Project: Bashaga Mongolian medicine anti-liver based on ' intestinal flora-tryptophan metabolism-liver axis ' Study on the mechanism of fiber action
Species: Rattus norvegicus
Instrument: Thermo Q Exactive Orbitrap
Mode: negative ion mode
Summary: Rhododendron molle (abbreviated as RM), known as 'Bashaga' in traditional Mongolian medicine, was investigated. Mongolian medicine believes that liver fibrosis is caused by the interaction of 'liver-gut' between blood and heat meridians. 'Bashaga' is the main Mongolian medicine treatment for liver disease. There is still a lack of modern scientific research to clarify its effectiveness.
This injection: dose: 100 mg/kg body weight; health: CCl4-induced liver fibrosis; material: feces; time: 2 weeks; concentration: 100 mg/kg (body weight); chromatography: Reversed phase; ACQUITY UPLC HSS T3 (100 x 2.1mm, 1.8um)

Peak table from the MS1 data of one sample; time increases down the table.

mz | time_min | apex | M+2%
187.8497 | 0.48 | 8.3e4 | -
322.7549 | 0.48 | 7.2e4 | -
245.9028 | 0.52 | 6.3e4 | -
116.9203 | 0.63 | 8.2e4 | -
114.9328 | 0.74 | 3.1e5 | -
118.9256 | 0.77 | 1.6e5 | -
116.9316 | 0.77 | 4.5e4 | -
181.9166 | 0.77 | 3.1e4 | -
122.8929 | 0.81 | 4.3e5 | -
248.8933 | 0.81 | 3.8e4 | -
114.9328 | 0.88 | 2.8e5 | -
197.9056 | 0.88 | 4.5e4 | -
102.9474 | 0.92 | 1.3e5 | -
116.9229 | 0.99 | 3.8e4 | -
122.8929 | 1.03 | 4.3e5 | -
310.8643 | 1.06 | 3.3e4 | -
153.8674 | 1.10 | 1.6e5 | -
247.8987 | 1.10 | 1.4e5 | -
155.8644 | 1.10 | 8.7e4 | -
216.8760 | 1.10 | 4.6e4 | -
184.9024 | 1.13 | 4.0e5 | -
292.8960 | 1.13 | 3.5e5 | -
323.9291 | 1.13 | 2.8e5 | -
338.8884 | 1.13 | 2.0e5 | -
197.8514 | 1.13 | 1.4e5 | -
231.9156 | 1.13 | 1.3e5 | -
308.9053 | 1.13 | 1.1e5 | -
135.8935 | 1.13 | 1.1e5 | -
294.8928 | 1.13 | 9.9e4 | -
231.9089 | 1.13 | 9.7e4 | -
265.8770 | 1.13 | 9.0e4 | -
156.9073 | 1.13 | 7.7e4 | -
287.9333 | 1.13 | 5.6e4 | -
427.9194 | 1.17 | 5.2e5 | -
389.8862 | 1.17 | 4.9e5 | 27
360.9410 | 1.17 | 4.6e5 | -
322.9165 | 1.17 | 4.6e5 | -
191.9454 | 1.17 | 4.5e5 | -
281.9173 | 1.17 | 4.1e5 | -
230.9083 | 1.17 | 3.2e5 | -
270.9432 | 1.17 | 3.1e5 | -
420.8890 | 1.17 | 3.1e5 | -
148.9485 | 1.17 | 3.1e5 | -
316.8939 | 1.17 | 3.1e5 | -
293.9439 | 1.17 | 3.0e5 | -
131.9832 | 1.17 | 2.7e5 | -
458.8692 | 1.17 | 2.7e5 | -
420.9195 | 1.17 | 2.5e5 | -
344.8887 | 1.17 | 2.4e5 | -
310.9337 | 1.17 | 2.4e5 | -
476.9197 | 1.17 | 2.4e5 | -
276.9136 | 1.17 | 2.3e5 | -
503.8663 | 1.17 | 2.3e5 | -
321.8976 | 1.17 | 2.3e5 | -
278.9148 | 1.17 | 2.3e5 | -
164.9338 | 1.17 | 2.1e5 | -
405.8635 | 1.17 | 2.1e5 | -
234.9346 | 1.17 | 2.1e5 | -
436.8968 | 1.17 | 2.1e5 | -
428.8412 | 1.17 | 1.9e5 | -
519.8443 | 1.17 | 1.6e5 | -
314.8612 | 1.17 | 1.5e5 | -
422.8856 | 1.17 | 1.5e5 | -
434.8661 | 1.17 | 1.4e5 | -
406.8762 | 1.17 | 1.4e5 | -
216.9684 | 1.17 | 1.4e5 | -
315.8735 | 1.17 | 1.3e5 | -
292.9294 | 1.17 | 1.3e5 | -
131.9777 | 1.17 | 1.3e5 | -
361.8911 | 1.17 | 1.3e5 | -
414.8613 | 1.17 | 1.3e5 | -
293.9039 | 1.17 | 1.0e5 | -
228.9689 | 1.17 | 9.7e4 | -
323.8988 | 1.17 | 9.6e4 | -
317.9166 | 1.17 | 8.8e4 | -
303.9115 | 1.17 | 8.7e4 | -
118.9649 | 1.17 | 8.4e4 | -
286.9205 | 1.17 | 8.4e4 | -
436.8657 | 1.17 | 8.2e4 | -
232.9230 | 1.17 | 7.9e4 | -
142.9824 | 1.17 | 7.6e4 | -
136.9388 | 1.17 | 7.5e4 | -
452.8430 | 1.17 | 6.4e4 | -
273.9106 | 1.17 | 6.3e4 | -
302.9131 | 1.17 | 5.3e4 | -
526.8437 | 1.17 | 4.9e4 | -
153.8988 | 1.17 | 3.2e4 | -
164.9628 | 1.20 | 3.8e5 | -
272.9431 | 1.20 | 2.6e5 | -
147.9726 | 1.20 | 1.6e5 | -
435.8831 | 1.20 | 1.5e5 | -
165.9388 | 1.20 | 1.3e5 | -
150.9458 | 1.20 | 1.3e5 | -
320.8860 | 1.20 | 1.2e5 | -
236.9316 | 1.20 | 1.1e5 | -
158.9705 | 1.20 | 1.0e5 | -
180.9179 | 1.20 | 7.6e4 | -
294.8796 | 1.20 | 7.4e4 | -
164.9262 | 1.20 | 6.8e4 | -
178.9480 | 1.20 | 6.4e4 | -
